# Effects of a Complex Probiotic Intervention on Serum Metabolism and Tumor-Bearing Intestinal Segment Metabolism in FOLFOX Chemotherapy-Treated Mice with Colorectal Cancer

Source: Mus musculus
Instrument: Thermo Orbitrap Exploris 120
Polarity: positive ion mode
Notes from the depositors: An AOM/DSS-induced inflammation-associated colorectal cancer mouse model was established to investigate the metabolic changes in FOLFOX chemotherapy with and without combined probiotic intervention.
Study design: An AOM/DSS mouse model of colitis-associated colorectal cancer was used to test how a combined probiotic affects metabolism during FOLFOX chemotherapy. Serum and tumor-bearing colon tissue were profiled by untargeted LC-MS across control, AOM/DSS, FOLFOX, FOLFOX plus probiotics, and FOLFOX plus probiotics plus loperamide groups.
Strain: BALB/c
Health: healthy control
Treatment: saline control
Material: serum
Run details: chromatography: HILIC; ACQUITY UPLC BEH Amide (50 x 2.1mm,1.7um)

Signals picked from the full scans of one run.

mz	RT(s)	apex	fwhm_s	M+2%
777.066	173	1.4e5	3	-
309.166	173	1.3e5	11	-
1039.078	173	1.1e5	3	-
170.092	173	9.8e4	9	-
112.050	173	9.8e4	15	-
707.562	173	5.9e5	4	-
770.069	173	5.4e5	4	-
218.092	173	5.3e5	7	-
832.577	173	4.1e5	3	-
697.101	173	4.0e5	3	-
710.569	173	3.6e5	3	-
127.019	173	3.0e5	3	-
236.103	173	3.0e5	7	-
762.083	173	2.9e5	3	-
957.591	173	2.8e5	3	-
645.556	173	2.7e5	4	-
150.000	173	2.5e5	4	-
708.063	173	2.4e5	3	-
145.097	173	2.1e5	5	-
255.134	173	2.0e5	3	-
1020.091	173	1.8e5	3	-
235.071	173	1.5e5	4	-
896.579	173	1.4e5	3	-
701.075	173	1.4e5	3	-
192.066	173	1.2e5	8	-
1083.601	173	1.0e5	3	-
157.097	174	1.9e6	3	-
582.547	174	1.3e6	5	-
143.118	174	9.9e5	3	-
645.055	174	7.6e5	4	-
574.559	174	6.3e5	4	-
583.048	174	4.1e5	4	-
168.044	174	4.1e5	3	-
249.098	174	4.0e5	6	-
637.069	174	2.9e5	4	-
168.077	174	2.7e5	10	-
638.068	174	2.3e5	3	-
824.591	174	2.3e5	3	-
274.165	174	2.2e5	3	-
190.082	174	2.2e5	3	-
88.039	174	1.5e5	3	-
183.113	174	1.0e5	16	-
959.086	174	9.0e4	3	-
252.098	174	8.4e4	5	-
180.087	175	1.7e6	5	-
89.035	175	1.4e6	10	-
457.532	175	1.3e6	5	-
397.021	175	1.3e6	3	-
520.040	175	1.1e6	5	-
396.524	175	1.1e6	3	-
171.076	175	9.5e5	5	-
162.076	175	6.9e5	10	-
789.046	175	5.9e5	5	33
664.030	175	5.2e5	5	-
244.108	175	5.2e5	8	-
404.510	175	5.0e5	4	-
160.097	175	4.8e5	5	-
575.557	175	3.8e5	4	-
914.059	175	3.7e5	4	-
458.033	175	3.2e5	2	-
352.129	175	2.8e5	3	-
520.540	175	2.8e5	4	-
99.092	175	2.8e5	17	-
298.138	175	2.7e5	3	-
227.103	175	2.6e5	5	-
404.011	175	2.6e5	3	-
250.081	175	2.6e5	5	-
145.050	175	2.4e5	4	-
144.066	175	2.2e5	14	-
221.064	175	1.5e5	11	-
666.027	175	1.5e5	5	-
84.044	175	1.4e5	16	-
183.076	175	1.4e5	7	-
127.039	175	1.4e5	5	-
97.028	175	1.1e5	3	-
398.020	175	2.9e6	3	20
200.044	175	2.7e6	3	-
328.055	175	2.4e6	3	17
290.076	175	2.2e6	3	-
524.096	175	2.1e6	3	-
453.070	175	1.6e6	3	26
332.517	175	1.3e6	3	-
198.097	175	1.2e6	4	-
172.520	175	1.0e6	3	-
106.086	175	8.1e5	4	-
579.081	175	7.0e5	2	-
271.007	175	6.4e5	3	-
288.983	175	6.4e5	3	-
133.097	175	6.1e5	11	-
276.101	175	5.3e5	3	-
204.995	175	5.3e5	7	-
324.529	175	5.3e5	3	-
270.511	175	4.1e5	3	-
406.011	175	3.6e5	3	-
297.534	175	3.4e5	3	-
531.029	175	3.0e5	5	-
330.010	175	2.8e5	7	-
601.521	175	2.4e5	5	-
273.006	175	2.4e5	3	-
432.969	175	2.2e5	5	-
286.108	175	2.1e5	4	-
306.994	175	1.7e5	6	-
223.006	175	1.5e5	6	-
178.071	175	1.5e5	10	-
266.054	175	1.3e5	8	-
364.055	175	1.2e5	3	-
291.016	175	1.1e5	3	-
137.071	176	2.3e6	7	-
462.077	176	2.0e6	3	-
282.013	176	1.3e6	3	-
390.106	176	1.3e6	13	-
435.058	176	7.2e5	3	-
266.036	176	6.0e5	3	-
263.061	176	5.5e5	5	-
151.039	176	2.3e5	3	-
399.079	176	1.6e5	3	-
409.112	176	1.5e5	3	-
202.108	176	1.4e5	2	-
189.018	176	1.4e5	7	-
246.022	176	1.2e5	7	-
579.151	176	1.1e5	3	-
184.046	176	8.5e4	5	-
348.078	176	8.4e4	2	-
72.081	177	3.0e6	3	-
148.097	177	2.9e6	4	-
406.080	177	9.5e5	14	-
74.024	177	4.3e5	4	-
153.088	177	2.7e5	8	-
307.026	177	2.1e5	4	-
169.986	177	2.0e5	4	-
161.128	177	1.5e5	14	-
184.003	177	1.3e5	4	-
74.060	177	1.3e5	39	-
185.960	177	1.2e5	4	-
302.085	177	1.1e5	4	-
309.043	177	1.1e5	3	-
330.098	177	1.0e5	3	-
595.126	177	1.0e5	3	-
360.127	177	8.5e4	3	-
138.103	177	7.6e4	3	-
145.107	177	6.2e4	4	-
323.000	177	6.1e4	3	-
120.048	177	9.0e5	11	-
263.074	177	3.8e5	6	-
430.162	177	2.5e5	14	-
101.071	177	2.5e5	11	-
241.093	177	2.4e5	4	-
269.111	177	2.3e5	2	-
349.073	177	2.0e5	3	-
189.160	177	1.2e5	16	-
266.173	177	8.6e4	3	-
198.124	177	8.6e4	4	-
457.162	177	8.4e4	3	-
203.150	177	8.2e4	4	-
87.055	177	8.0e4	4	-
126.066	177	7.8e4	3	-
140.118	177	7.7e4	4	-
158.165	177	6.5e4	3	-
92.017	177	6.5e4	3	-
103.087	177	5.3e4	3	-
540.447	177	5.1e4	3	-
139.123	177	5.1e4	3	-
119.090	178	2.5e6	3	-
127.098	178	9.8e5	17	-
169.058	178	4.7e5	3	-
262.165	178	3.9e5	3	-
102.037	178	3.4e5	12	-
184.090	178	3.3e5	4	-
129.066	178	2.7e5	18	-
146.081	178	2.0e5	5	-
379.064	178	1.9e5	4	-
232.118	178	1.0e5	14	-
318.059	178	9.5e4	4	-
279.048	178	9.5e4	4	-
225.207	178	9.4e4	21	-
346.072	178	9.3e4	3	-
128.082	178	8.7e4	4	-
309.138	178	8.0e4	3	-
216.134	178	7.3e4	3	-
171.113	178	6.9e4	4	-
388.254	178	6.0e4	3	-
146.165	178	5.5e4	3	-
170.129	178	5.4e4	3	-
175.985	178	5.3e4	3	-
188.128	179	1.1e6	3	-
162.113	179	9.3e5	3	-
375.099	179	6.6e5	3	-
130.098	179	6.3e5	19	-
446.136	179	3.2e5	3	-
402.098	179	2.7e5	3	-
200.023	179	2.7e5	6	-
196.023	179	2.6e5	3	-
232.154	179	2.3e5	3	-
216.054	179	2.2e5	3	-
497.320	179	1.9e5	3	-
304.061	179	1.8e5	3	-
126.990	179	1.4e5	3	-
142.086	179	1.3e5	18	-
234.027	179	1.3e5	3	-
356.147	179	1.2e5	3	-
